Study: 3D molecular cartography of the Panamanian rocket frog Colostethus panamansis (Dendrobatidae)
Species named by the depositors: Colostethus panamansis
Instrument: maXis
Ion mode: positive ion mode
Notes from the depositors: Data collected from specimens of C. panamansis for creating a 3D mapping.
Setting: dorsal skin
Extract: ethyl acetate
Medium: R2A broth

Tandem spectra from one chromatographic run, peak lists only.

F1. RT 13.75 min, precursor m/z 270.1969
| m/z | rel. int. |
|---|---|
| 167.116 | 4 |
| 168.103 | 20 |
| 207.149 | 14 |
| 224.129 | 7 |
| 225.159 | 100 |
| 226.155 | 25 |

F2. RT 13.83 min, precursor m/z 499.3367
| m/z | rel. int. |
|---|---|
| 123.042 | 5 |
| 172.029 | 6 |
| 176.065 | 5 |
| 179.074 | 8 |
| 185.166 | 5 |
| 193.079 | 5 |
| 195.104 | 5 |
| 209.076 | 5 |
| 229.011 | 5 |
| 245.121 | 5 |
| 253.100 | 5 |
| 262.068 | 5 |
| 268.121 | 5 |
| 271.165 | 11 |
| 273.180 | 100 |
| 274.178 | 12 |
| 367.220 | 6 |
| 497.349 | 6 |

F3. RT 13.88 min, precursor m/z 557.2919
| m/z | rel. int. |
|---|---|
| 109.100 | 5 |
| 121.102 | 4 |
| 237.103 | 5 |
| 271.163 | 14 |
| 273.179 | 100 |
| 274.182 | 9 |
| 499.372 | 31 |
| 500.377 | 14 |
| 501.383 | 5 |

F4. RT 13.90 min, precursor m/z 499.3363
| m/z | rel. int. |
|---|---|
| 271.159 | 11 |
| 273.180 | 100 |
| 274.179 | 16 |

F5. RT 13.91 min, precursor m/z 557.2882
| m/z | rel. int. |
|---|---|
| 271.163 | 8 |
| 273.179 | 100 |
| 274.183 | 12 |
| 499.375 | 26 |
| 500.374 | 13 |

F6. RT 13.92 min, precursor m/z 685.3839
| m/z | rel. int. |
|---|---|
| 185.117 | 25 |
| 207.101 | 27 |
| 269.180 | 30 |
| 273.177 | 100 |
| 299.060 | 58 |
| 299.117 | 24 |
| 334.136 | 27 |
| 342.029 | 39 |
| 355.058 | 26 |
| 365.194 | 26 |
| 381.153 | 24 |
| 499.360 | 85 |
| 591.492 | 24 |
| 609.403 | 31 |
| 620.498 | 23 |
| 681.521 | 24 |
| 682.094 | 23 |
| 682.270 | 24 |

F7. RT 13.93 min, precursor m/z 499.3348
| m/z | rel. int. |
|---|---|
| 271.160 | 13 |
| 273.180 | 100 |
| 274.180 | 13 |

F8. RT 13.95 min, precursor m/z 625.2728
| m/z | rel. int. |
|---|---|
| 193.090 | 6 |
| 210.046 | 6 |
| 225.038 | 6 |
| 225.067 | 6 |
| 271.159 | 9 |
| 273.178 | 100 |
| 274.181 | 8 |
| 299.061 | 9 |
| 345.178 | 5 |
| 348.257 | 6 |
| 479.254 | 6 |
| 499.372 | 24 |
| 540.008 | 13 |
| 541.013 | 10 |
| 557.958 | 5 |
| 558.003 | 6 |
| 622.031 | 30 |
| 623.031 | 10 |

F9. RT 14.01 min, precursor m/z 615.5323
| m/z | rel. int. |
|---|---|
| 111.083 | 23 |
| 147.005 | 21 |
| 163.097 | 23 |
| 222.124 | 22 |
| 226.945 | 79 |
| 237.065 | 21 |
| 249.178 | 21 |
| 251.117 | 21 |
| 271.160 | 30 |
| 273.107 | 34 |
| 273.178 | 100 |
| 315.154 | 38 |
| 321.029 | 22 |
| 347.225 | 21 |
| 358.974 | 26 |
| 375.166 | 21 |
| 499.379 | 57 |
| 613.558 | 79 |

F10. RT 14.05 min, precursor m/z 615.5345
| m/z | rel. int. |
|---|---|
| 123.044 | 29 |
| 158.964 | 53 |
| 176.067 | 28 |
| 216.919 | 100 |
| 221.134 | 27 |
| 226.952 | 60 |
| 237.115 | 38 |
| 239.017 | 28 |
| 251.038 | 38 |
| 256.825 | 27 |
| 273.177 | 52 |
| 315.161 | 36 |
| 333.168 | 27 |
| 349.195 | 31 |
| 454.388 | 34 |
| 499.372 | 35 |
| 514.074 | 30 |
| 613.548 | 93 |

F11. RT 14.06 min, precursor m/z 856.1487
| m/z | rel. int. |
|---|---|
| 167.052 | 49 |
| 223.064 | 40 |
| 225.043 | 39 |
| 237.106 | 33 |
| 299.062 | 57 |
| 300.063 | 38 |
| 301.056 | 62 |
| 355.070 | 100 |
| 356.066 | 57 |
| 357.064 | 94 |
| 358.070 | 29 |
| 359.027 | 31 |
| 361.023 | 38 |
| 373.090 | 32 |
| 374.091 | 31 |
| 430.092 | 34 |
| 431.085 | 49 |
| 447.118 | 39 |

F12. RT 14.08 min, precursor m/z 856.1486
| m/z | rel. int. |
|---|---|
| 216.925 | 39 |
| 225.059 | 46 |
| 254.832 | 27 |
| 285.007 | 33 |
| 299.073 | 39 |
| 300.060 | 43 |
| 318.992 | 36 |
| 327.076 | 31 |
| 355.066 | 100 |
| 356.076 | 50 |
| 357.066 | 74 |
| 358.085 | 33 |
| 360.038 | 39 |
| 371.104 | 49 |
| 386.981 | 31 |
| 553.249 | 32 |
| 691.504 | 32 |
| 854.038 | 29 |

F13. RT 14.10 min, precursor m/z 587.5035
| m/z | rel. int. |
|---|---|
| 158.961 | 61 |
| 175.114 | 54 |
| 196.870 | 70 |
| 200.952 | 78 |
| 208.947 | 52 |
| 216.924 | 100 |
| 228.029 | 41 |
| 251.028 | 42 |
| 253.027 | 43 |
| 255.139 | 41 |
| 257.101 | 46 |
| 272.965 | 40 |
| 273.140 | 53 |
| 307.145 | 40 |
| 325.094 | 43 |
| 337.117 | 42 |
| 585.483 | 54 |
| 585.538 | 54 |

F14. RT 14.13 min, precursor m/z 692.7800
| m/z | rel. int. |
|---|---|
| 99.110 | 7 |
| 101.069 | 7 |
| 131.007 | 7 |
| 158.963 | 15 |
| 164.998 | 6 |
| 208.890 | 11 |
| 216.919 | 61 |
| 218.920 | 13 |
| 226.950 | 100 |
| 252.042 | 6 |
| 282.977 | 7 |
| 294.935 | 6 |
| 352.899 | 15 |
| 689.505 | 17 |
| 690.471 | 30 |
| 690.510 | 16 |
| 690.970 | 19 |
| 691.046 | 7 |

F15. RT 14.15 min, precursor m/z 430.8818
| m/z | rel. int. |
|---|---|
| 146.086 | 7 |
| 158.939 | 6 |
| 158.964 | 100 |
| 161.022 | 10 |
| 180.956 | 7 |
| 188.150 | 6 |
| 215.104 | 6 |
| 226.952 | 51 |
| 239.031 | 8 |
| 253.124 | 6 |
| 271.194 | 7 |
| 296.117 | 8 |
| 301.135 | 7 |
| 303.079 | 7 |
| 319.133 | 7 |
| 375.239 | 9 |
| 429.303 | 11 |

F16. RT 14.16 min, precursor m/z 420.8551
| m/z | rel. int. |
|---|---|
| 120.938 | 5 |
| 147.002 | 9 |
| 153.051 | 6 |
| 158.965 | 39 |
| 216.921 | 100 |
| 218.922 | 18 |
| 226.951 | 70 |
| 249.117 | 6 |
| 264.122 | 6 |
| 267.165 | 6 |
| 273.126 | 5 |
| 279.127 | 6 |
| 294.067 | 5 |
| 303.123 | 6 |
| 316.204 | 5 |
| 371.044 | 7 |
| 419.207 | 9 |
| 419.275 | 6 |

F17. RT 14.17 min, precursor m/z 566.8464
| m/z | rel. int. |
|---|---|
| 158.963 | 39 |
| 226.951 | 100 |
| 227.954 | 7 |
| 281.290 | 5 |
| 282.278 | 8 |
| 310.311 | 20 |
| 311.312 | 8 |
| 362.927 | 4 |

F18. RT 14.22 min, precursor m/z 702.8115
| m/z | rel. int. |
|---|---|
| 158.963 | 19 |
| 226.950 | 100 |
| 294.938 | 4 |
| 362.924 | 15 |
| 430.914 | 7 |

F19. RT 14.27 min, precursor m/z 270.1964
| m/z | rel. int. |
|---|---|
| 98.057 | 7 |
| 123.106 | 5 |
| 126.083 | 4 |
| 140.106 | 23 |
| 141.091 | 4 |
| 141.109 | 5 |
| 167.118 | 16 |
| 168.102 | 49 |
| 169.087 | 11 |
| 169.100 | 9 |
| 184.077 | 4 |
| 207.148 | 32 |
| 224.085 | 4 |
| 224.142 | 6 |
| 225.158 | 100 |
| 226.152 | 10 |
| 227.143 | 4 |
| 254.284 | 8 |

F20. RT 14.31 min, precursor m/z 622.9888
| m/z | rel. int. |
|---|---|
| 125.991 | 5 |
| 269.934 | 6 |
| 287.946 | 11 |
| 311.941 | 5 |
| 331.951 | 9 |
| 349.967 | 8 |
| 351.957 | 14 |
| 393.972 | 21 |
| 395.970 | 6 |
| 413.984 | 9 |
| 415.973 | 14 |
| 455.990 | 17 |
| 475.999 | 21 |
| 477.989 | 37 |
| 478.987 | 6 |
| 540.005 | 100 |
| 541.012 | 13 |
| 558.014 | 33 |

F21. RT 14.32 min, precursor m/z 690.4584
| m/z | rel. int. |
|---|---|
| 121.106 | 6 |
| 123.082 | 6 |
| 123.113 | 9 |
| 140.066 | 8 |
| 216.914 | 7 |
| 237.217 | 14 |
| 280.264 | 8 |
| 280.282 | 7 |
| 313.276 | 9 |
| 316.870 | 6 |
| 335.101 | 7 |
| 547.471 | 7 |
| 549.492 | 100 |
| 550.482 | 50 |
| 551.495 | 14 |
| 603.387 | 8 |
| 651.196 | 7 |
| 683.444 | 6 |

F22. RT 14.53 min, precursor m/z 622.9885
| m/z | rel. int. |
|---|---|
| 289.941 | 5 |
| 290.929 | 6 |
| 329.955 | 5 |
| 331.954 | 10 |
| 333.945 | 5 |
| 351.957 | 8 |
| 353.955 | 5 |
| 373.969 | 5 |
| 393.970 | 25 |
| 395.968 | 6 |
| 413.977 | 17 |
| 415.970 | 12 |
| 455.986 | 19 |
| 475.993 | 23 |
| 477.988 | 38 |
| 540.005 | 100 |
| 541.007 | 12 |
| 558.016 | 34 |

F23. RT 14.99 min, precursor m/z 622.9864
| m/z | rel. int. |
|---|---|
| 289.941 | 10 |
| 290.926 | 5 |
| 291.940 | 5 |
| 309.950 | 5 |
| 331.953 | 15 |
| 351.959 | 10 |
| 353.958 | 5 |
| 393.970 | 26 |
| 413.974 | 17 |
| 415.972 | 14 |
| 455.987 | 17 |
| 457.985 | 6 |
| 475.991 | 22 |
| 477.987 | 37 |
| 540.006 | 100 |
| 541.010 | 11 |
| 558.016 | 33 |
| 559.017 | 5 |

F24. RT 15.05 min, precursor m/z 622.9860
| m/z | rel. int. |
|---|---|
| 289.943 | 9 |
| 290.927 | 6 |
| 292.922 | 6 |
| 311.948 | 4 |
| 329.960 | 5 |
| 331.954 | 11 |
| 351.958 | 11 |
| 393.969 | 22 |
| 413.976 | 12 |
| 415.971 | 15 |
| 455.987 | 18 |
| 457.983 | 6 |
| 475.994 | 23 |
| 477.987 | 39 |
| 540.005 | 100 |
| 541.009 | 10 |
| 558.015 | 32 |
| 559.020 | 5 |

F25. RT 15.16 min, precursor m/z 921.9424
| m/z | rel. int. |
|---|---|
| 175.031 | 47 |
| 421.247 | 43 |
| 480.496 | 70 |
| 542.736 | 57 |
| 557.683 | 39 |
| 588.575 | 47 |
| 622.037 | 100 |
| 677.974 | 77 |
| 681.379 | 40 |
| 789.996 | 40 |
| 798.602 | 42 |
| 817.730 | 51 |
| 823.709 | 55 |
| 838.972 | 44 |
| 869.058 | 41 |

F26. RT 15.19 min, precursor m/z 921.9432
| m/z | rel. int. |
|---|---|
| 225.053 | 42 |
| 277.117 | 56 |
| 302.152 | 44 |
| 516.833 | 50 |
| 525.473 | 63 |
| 622.022 | 100 |
| 666.045 | 34 |
| 676.822 | 48 |
| 677.970 | 35 |
| 726.742 | 38 |
| 745.260 | 47 |
| 778.441 | 38 |
| 797.940 | 38 |
| 811.788 | 47 |
| 817.415 | 40 |
| 817.622 | 46 |
| 828.313 | 54 |
| 917.715 | 37 |

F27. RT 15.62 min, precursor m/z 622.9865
| m/z | rel. int. |
|---|---|
| 125.991 | 5 |
| 287.946 | 5 |
| 289.942 | 9 |
| 329.956 | 6 |
| 331.954 | 14 |
| 351.961 | 11 |
| 353.956 | 7 |
| 393.970 | 25 |
| 413.976 | 17 |
| 415.971 | 15 |
| 455.986 | 24 |
| 457.982 | 7 |
| 475.994 | 23 |
| 477.991 | 37 |
| 478.985 | 5 |
| 540.005 | 100 |
| 541.007 | 13 |
| 558.016 | 37 |

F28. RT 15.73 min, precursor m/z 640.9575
| m/z | rel. int. |
|---|---|
| 227.980 | 36 |
| 268.192 | 33 |
| 436.775 | 49 |
| 445.915 | 68 |
| 456.834 | 35 |
| 456.880 | 42 |
| 469.832 | 39 |
| 489.762 | 33 |
| 493.800 | 39 |
| 494.705 | 40 |
| 534.774 | 47 |
| 549.659 | 42 |
| 582.022 | 69 |
| 602.011 | 100 |

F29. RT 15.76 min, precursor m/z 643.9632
| m/z | rel. int. |
|---|---|
| 300.123 | 20 |
| 339.007 | 21 |
| 348.995 | 20 |
| 410.026 | 21 |
| 443.763 | 22 |
| 454.873 | 24 |
| 467.848 | 21 |
| 475.980 | 20 |
| 477.732 | 22 |
| 489.780 | 23 |
| 513.844 | 27 |
| 542.671 | 24 |
| 563.710 | 23 |
| 568.740 | 20 |
| 602.027 | 100 |
| 615.050 | 20 |
| 639.971 | 19 |
| 640.987 | 25 |

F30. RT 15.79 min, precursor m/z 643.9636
| m/z | rel. int. |
|---|---|
| 315.049 | 25 |
| 376.940 | 26 |
| 379.759 | 30 |
| 407.034 | 30 |
| 419.875 | 29 |
| 424.834 | 25 |
| 431.962 | 38 |
| 444.984 | 31 |
| 464.726 | 28 |
| 491.757 | 39 |
| 518.001 | 46 |
| 519.769 | 42 |
| 568.023 | 27 |
| 568.802 | 25 |
| 575.117 | 25 |
| 582.025 | 33 |
| 599.953 | 27 |
| 602.026 | 100 |

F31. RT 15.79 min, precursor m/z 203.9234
| m/z | rel. int. |
|---|---|
| 98.937 | 26 |
| 133.970 | 35 |
| 148.934 | 34 |
| 149.908 | 46 |
| 150.911 | 33 |
| 160.128 | 22 |
| 167.914 | 25 |
| 168.921 | 21 |
| 168.958 | 28 |
| 176.000 | 24 |
| 177.913 | 24 |
| 178.969 | 25 |
| 185.040 | 30 |
| 185.928 | 100 |
| 186.067 | 26 |
| 186.932 | 49 |
| 187.932 | 22 |
| 202.187 | 22 |

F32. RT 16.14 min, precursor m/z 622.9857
| m/z | rel. int. |
|---|---|
| 287.947 | 5 |
| 289.942 | 9 |
| 290.928 | 5 |
| 291.939 | 5 |
| 331.953 | 14 |
| 333.949 | 5 |
| 351.960 | 8 |
| 353.954 | 5 |
| 393.969 | 25 |
| 413.977 | 13 |
| 415.971 | 12 |
| 455.988 | 18 |
| 457.982 | 6 |
| 475.995 | 24 |
| 477.989 | 39 |
| 540.005 | 100 |
| 541.009 | 9 |
| 558.015 | 33 |

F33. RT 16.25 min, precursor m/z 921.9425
| m/z | rel. int. |
|---|---|
| 352.913 | 26 |
| 438.034 | 30 |
| 517.923 | 36 |
| 620.587 | 26 |
| 622.019 | 100 |
| 675.798 | 31 |
| 677.986 | 33 |
| 713.730 | 26 |
| 735.709 | 29 |
| 772.664 | 35 |
| 806.638 | 26 |
| 809.401 | 27 |

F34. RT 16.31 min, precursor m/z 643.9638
| m/z | rel. int. |
|---|---|
| 197.013 | 30 |
| 229.926 | 25 |
| 309.936 | 25 |
| 349.907 | 26 |
| 391.785 | 25 |
| 401.800 | 39 |
| 411.690 | 26 |
| 415.746 | 28 |
| 444.848 | 27 |
| 517.998 | 32 |
| 539.993 | 42 |
| 546.830 | 25 |
| 562.091 | 35 |
| 565.568 | 27 |
| 602.018 | 100 |
| 605.678 | 34 |
| 607.847 | 32 |
| 637.960 | 42 |

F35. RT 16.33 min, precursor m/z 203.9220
| m/z | rel. int. |
|---|---|
| 97.968 | 22 |
| 116.967 | 20 |
| 119.067 | 20 |
| 130.920 | 21 |
| 147.910 | 24 |
| 149.907 | 34 |
| 150.911 | 18 |
| 157.917 | 19 |
| 160.912 | 33 |
| 164.051 | 18 |
| 166.944 | 25 |
| 167.920 | 100 |
| 168.925 | 38 |
| 178.917 | 19 |
| 182.902 | 19 |
| 185.922 | 59 |
| 186.929 | 52 |
| 201.940 | 24 |

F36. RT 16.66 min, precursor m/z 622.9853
| m/z | rel. int. |
|---|---|
| 287.946 | 5 |
| 289.943 | 7 |
| 291.936 | 5 |
| 331.952 | 14 |
| 351.959 | 9 |
| 353.956 | 5 |
| 373.963 | 5 |
| 393.971 | 23 |
| 413.976 | 16 |
| 415.975 | 13 |
| 455.986 | 18 |
| 457.984 | 7 |
| 475.992 | 22 |
| 477.989 | 38 |
| 478.990 | 5 |
| 540.005 | 100 |
| 541.010 | 11 |
| 558.016 | 33 |

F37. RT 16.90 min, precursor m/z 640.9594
| m/z | rel. int. |
|---|---|
| 288.929 | 49 |
| 372.758 | 69 |
| 380.694 | 49 |
| 397.759 | 51 |
| 402.131 | 67 |
| 468.796 | 53 |
| 487.697 | 52 |
| 540.013 | 49 |
| 561.996 | 86 |
| 582.009 | 55 |
| 602.026 | 100 |
| 603.023 | 53 |

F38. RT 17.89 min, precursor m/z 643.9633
| m/z | rel. int. |
|---|---|
| 248.987 | 53 |
| 403.893 | 62 |
| 457.857 | 100 |
| 497.058 | 57 |
| 513.768 | 71 |
| 523.765 | 67 |
| 537.702 | 62 |
| 567.820 | 70 |
| 604.023 | 67 |

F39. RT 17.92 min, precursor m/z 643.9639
| m/z | rel. int. |
|---|---|
| 175.954 | 72 |
| 513.064 | 68 |
| 539.775 | 72 |
| 611.867 | 100 |

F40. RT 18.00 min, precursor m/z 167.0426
| m/z | rel. int. |
|---|---|
| 103.057 | 8 |
| 109.027 | 5 |
| 115.001 | 4 |
| 123.082 | 5 |
| 124.086 | 4 |
| 133.012 | 28 |
| 135.013 | 6 |
| 139.126 | 5 |
| 151.024 | 100 |
| 152.026 | 11 |

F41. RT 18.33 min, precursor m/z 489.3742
| m/z | rel. int. |
|---|---|
| 131.011 | 6 |
| 170.998 | 5 |
| 175.181 | 7 |
| 202.912 | 7 |
| 204.947 | 6 |
| 222.071 | 5 |
| 229.134 | 7 |
| 278.990 | 8 |
| 324.963 | 6 |
| 331.870 | 7 |
| 368.021 | 6 |
| 387.284 | 5 |
| 424.080 | 8 |
| 426.314 | 5 |
| 444.346 | 100 |
| 445.368 | 11 |
| 446.337 | 12 |
| 455.743 | 6 |

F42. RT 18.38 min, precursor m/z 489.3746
| m/z | rel. int. |
|---|---|
| 144.993 | 5 |
| 165.052 | 4 |
| 238.982 | 5 |
| 254.889 | 5 |
| 267.085 | 5 |
| 272.902 | 5 |
| 274.948 | 4 |
| 307.126 | 5 |
| 307.156 | 7 |
| 325.922 | 4 |
| 363.352 | 5 |
| 373.192 | 4 |
| 379.937 | 5 |
| 410.233 | 4 |
| 426.340 | 5 |
| 444.348 | 100 |
| 445.347 | 23 |
| 446.356 | 15 |

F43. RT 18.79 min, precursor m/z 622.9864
| m/z | rel. int. |
|---|---|
| 274.932 | 6 |
| 289.942 | 10 |
| 329.958 | 6 |
| 331.955 | 11 |
| 333.947 | 6 |
| 351.958 | 9 |
| 353.955 | 6 |
| 393.971 | 28 |
| 413.974 | 13 |
| 415.973 | 11 |
| 416.961 | 6 |
| 455.986 | 23 |
| 457.985 | 7 |
| 475.992 | 25 |
| 477.987 | 44 |
| 540.005 | 100 |
| 541.014 | 10 |
| 558.015 | 31 |

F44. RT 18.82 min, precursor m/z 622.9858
| m/z | rel. int. |
|---|---|
| 125.992 | 7 |
| 289.943 | 9 |
| 329.958 | 5 |
| 331.953 | 19 |
| 351.956 | 7 |
| 353.957 | 6 |
| 393.970 | 29 |
| 395.964 | 5 |
| 413.977 | 14 |
| 415.973 | 17 |
| 455.987 | 19 |
| 457.985 | 7 |
| 475.994 | 23 |
| 477.989 | 35 |
| 540.006 | 100 |
| 541.008 | 11 |
| 558.018 | 33 |
| 559.018 | 6 |

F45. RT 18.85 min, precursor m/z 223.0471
| m/z | rel. int. |
|---|---|
| 119.082 | 14 |
| 125.074 | 12 |
| 139.986 | 13 |
| 149.041 | 17 |
| 159.111 | 11 |
| 165.021 | 28 |
| 170.034 | 11 |
| 178.955 | 12 |
| 191.004 | 57 |
| 191.999 | 25 |
| 192.989 | 12 |
| 198.992 | 11 |
| 201.012 | 11 |
| 202.992 | 12 |
| 207.033 | 45 |
| 209.011 | 100 |
| 210.009 | 29 |
| 211.007 | 23 |

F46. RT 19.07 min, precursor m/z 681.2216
| m/z | rel. int. |
|---|---|
| 109.065 | 36 |
| 141.130 | 39 |
| 171.061 | 45 |
| 237.115 | 38 |
| 246.116 | 34 |
| 264.127 | 40 |
| 271.149 | 38 |
| 279.149 | 51 |
| 291.166 | 36 |
| 293.063 | 34 |
| 355.235 | 36 |
| 479.210 | 38 |
| 589.256 | 33 |
| 591.275 | 100 |
| 592.268 | 59 |
| 607.383 | 50 |
| 635.271 | 93 |
| 636.273 | 53 |

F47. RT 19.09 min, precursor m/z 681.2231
| m/z | rel. int. |
|---|---|
| 147.038 | 21 |
| 182.017 | 23 |
| 187.110 | 23 |
| 193.087 | 21 |
| 211.077 | 21 |
| 237.022 | 24 |
| 270.988 | 21 |
| 319.236 | 25 |
| 321.131 | 21 |
| 326.164 | 22 |
| 545.274 | 100 |
| 589.265 | 26 |
| 591.277 | 79 |
| 592.297 | 24 |
| 593.281 | 35 |
| 635.266 | 48 |
| 636.294 | 24 |
| 678.412 | 22 |

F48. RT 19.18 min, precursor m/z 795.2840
| m/z | rel. int. |
|---|---|
| 111.079 | 36 |
| 173.081 | 70 |
| 213.033 | 33 |
| 231.062 | 29 |
| 279.156 | 39 |
| 287.153 | 47 |
| 353.184 | 28 |
| 371.177 | 29 |
| 402.213 | 29 |
| 423.128 | 34 |
| 519.128 | 30 |
| 531.455 | 32 |
| 549.027 | 28 |
| 655.234 | 29 |
| 705.362 | 100 |
| 705.426 | 32 |
| 706.339 | 28 |
| 749.341 | 28 |

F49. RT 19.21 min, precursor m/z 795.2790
| m/z | rel. int. |
|---|---|
| 111.076 | 43 |
| 158.089 | 35 |
| 175.080 | 45 |
| 184.896 | 38 |
| 271.163 | 43 |
| 311.149 | 34 |
| 312.153 | 39 |
| 323.255 | 37 |
| 341.134 | 54 |
| 354.315 | 40 |
| 355.234 | 37 |
| 515.431 | 38 |
| 577.314 | 41 |
| 655.441 | 38 |
| 671.302 | 33 |
| 705.349 | 100 |
| 750.333 | 40 |
| 793.515 | 37 |

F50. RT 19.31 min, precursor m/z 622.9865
| m/z | rel. int. |
|---|---|
| 269.938 | 6 |
| 289.941 | 9 |
| 291.936 | 6 |
| 309.952 | 6 |
| 331.953 | 11 |
| 351.961 | 9 |
| 353.956 | 6 |
| 373.963 | 5 |
| 393.969 | 35 |
| 395.963 | 7 |
| 413.976 | 22 |
| 415.970 | 17 |
| 455.988 | 19 |
| 475.993 | 22 |
| 477.990 | 52 |
| 540.005 | 100 |
| 541.014 | 11 |
| 558.018 | 36 |

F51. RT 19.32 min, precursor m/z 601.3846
| m/z | rel. int. |
|---|---|
| 109.109 | 5 |
| 111.087 | 8 |
| 138.139 | 6 |
| 182.049 | 100 |
| 183.057 | 6 |
| 201.127 | 6 |
| 250.107 | 16 |
| 251.110 | 8 |
| 281.094 | 5 |
| 283.116 | 5 |
| 288.157 | 7 |
| 319.225 | 8 |
| 335.295 | 8 |
| 352.324 | 6 |
| 414.975 | 6 |
| 516.332 | 14 |
| 533.356 | 31 |
| 534.367 | 9 |

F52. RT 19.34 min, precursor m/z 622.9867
| m/z | rel. int. |
|---|---|
| 287.948 | 7 |
| 289.942 | 9 |
| 331.952 | 13 |
| 351.959 | 10 |
| 353.954 | 5 |
| 391.975 | 5 |
| 393.970 | 22 |
| 395.964 | 6 |
| 413.975 | 17 |
| 415.974 | 13 |
| 455.984 | 17 |
| 475.992 | 17 |
| 476.993 | 5 |
| 477.990 | 40 |
| 478.987 | 7 |
| 540.005 | 100 |
| 541.006 | 16 |
| 558.016 | 30 |

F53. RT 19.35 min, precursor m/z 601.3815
| m/z | rel. int. |
|---|---|
| 123.078 | 8 |
| 138.104 | 7 |
| 140.960 | 8 |
| 182.048 | 100 |
| 229.048 | 7 |
| 250.109 | 17 |
| 252.105 | 8 |
| 259.823 | 7 |
| 265.136 | 6 |
| 327.122 | 6 |
| 335.296 | 10 |
| 347.181 | 8 |
| 353.202 | 6 |
| 383.077 | 6 |
| 472.205 | 6 |
| 533.372 | 29 |
| 534.362 | 15 |
| 538.319 | 7 |

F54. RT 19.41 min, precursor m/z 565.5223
| m/z | rel. int. |
|---|---|
| 138.909 | 9 |
| 173.098 | 10 |
| 203.032 | 9 |
| 279.228 | 9 |
| 281.293 | 33 |
| 282.277 | 95 |
| 283.279 | 37 |
| 295.158 | 11 |
| 297.238 | 9 |
| 299.315 | 11 |
| 301.166 | 12 |
| 309.323 | 18 |
| 310.308 | 100 |
| 311.312 | 26 |
| 312.312 | 9 |
| 509.311 | 12 |
| 520.287 | 10 |
| 563.367 | 9 |

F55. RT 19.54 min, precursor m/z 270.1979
| m/z | rel. int. |
|---|---|
| 98.061 | 18 |
| 126.092 | 9 |
| 126.118 | 6 |
| 137.080 | 7 |
| 140.108 | 19 |
| 148.093 | 11 |
| 158.156 | 8 |
| 167.118 | 9 |
| 168.103 | 38 |
| 169.087 | 10 |
| 183.114 | 7 |
| 191.115 | 6 |
| 207.147 | 16 |
| 224.127 | 10 |
| 225.158 | 100 |
| 226.161 | 20 |
| 227.141 | 10 |
| 230.175 | 9 |

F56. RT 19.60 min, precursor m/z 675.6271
| m/z | rel. int. |
|---|---|
| 95.088 | 5 |
| 111.080 | 13 |
| 111.113 | 7 |
| 128.106 | 9 |
| 139.110 | 4 |
| 149.137 | 9 |
| 156.141 | 4 |
| 177.161 | 6 |
| 212.203 | 9 |
| 251.232 | 5 |
| 303.305 | 26 |
| 304.306 | 8 |
| 321.316 | 21 |
| 322.318 | 8 |
| 338.292 | 7 |
| 338.340 | 100 |
| 339.346 | 24 |
| 340.346 | 7 |

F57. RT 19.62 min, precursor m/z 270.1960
| m/z | rel. int. |
|---|---|
| 97.037 | 8 |
| 123.081 | 7 |
| 126.064 | 8 |
| 140.107 | 49 |
| 143.009 | 8 |
| 148.089 | 7 |
| 150.091 | 14 |
| 167.117 | 31 |
| 168.100 | 44 |
| 169.082 | 15 |
| 179.116 | 23 |
| 207.149 | 15 |
| 210.110 | 6 |
| 224.124 | 16 |
| 225.159 | 100 |
| 226.146 | 41 |
| 230.140 | 10 |
| 268.201 | 6 |

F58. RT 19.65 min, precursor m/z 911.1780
| m/z | rel. int. |
|---|---|
| 103.079 | 7 |
| 123.151 | 5 |
| 147.104 | 6 |
| 191.131 | 5 |
| 235.153 | 8 |
| 249.157 | 5 |
| 259.157 | 5 |
| 277.071 | 5 |
| 418.249 | 4 |
| 514.628 | 4 |
| 554.007 | 100 |
| 555.011 | 12 |
| 556.008 | 8 |
| 577.507 | 5 |
| 598.043 | 7 |
| 686.095 | 7 |
| 909.587 | 4 |
| 909.621 | 5 |

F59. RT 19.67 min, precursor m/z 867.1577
| m/z | rel. int. |
|---|---|
| 99.079 | 5 |
| 103.077 | 5 |
| 139.076 | 5 |
| 147.004 | 5 |
| 147.101 | 5 |
| 193.193 | 6 |
| 194.121 | 5 |
| 224.101 | 5 |
| 246.073 | 5 |
| 335.221 | 6 |
| 337.905 | 5 |
| 345.207 | 6 |
| 455.241 | 5 |
| 554.010 | 100 |
| 554.103 | 5 |
| 555.006 | 15 |
| 556.010 | 9 |
| 864.459 | 5 |

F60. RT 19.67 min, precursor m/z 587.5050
| m/z | rel. int. |
|---|---|
| 104.988 | 65 |
| 177.134 | 69 |
| 179.084 | 52 |
| 181.050 | 53 |
| 187.151 | 68 |
| 211.086 | 57 |
| 243.063 | 49 |
| 251.126 | 55 |
| 267.126 | 49 |
| 305.249 | 50 |
| 322.300 | 57 |
| 347.214 | 51 |
| 367.201 | 60 |
| 443.242 | 54 |
| 473.329 | 83 |
| 474.315 | 54 |
| 531.378 | 58 |
| 585.532 | 100 |
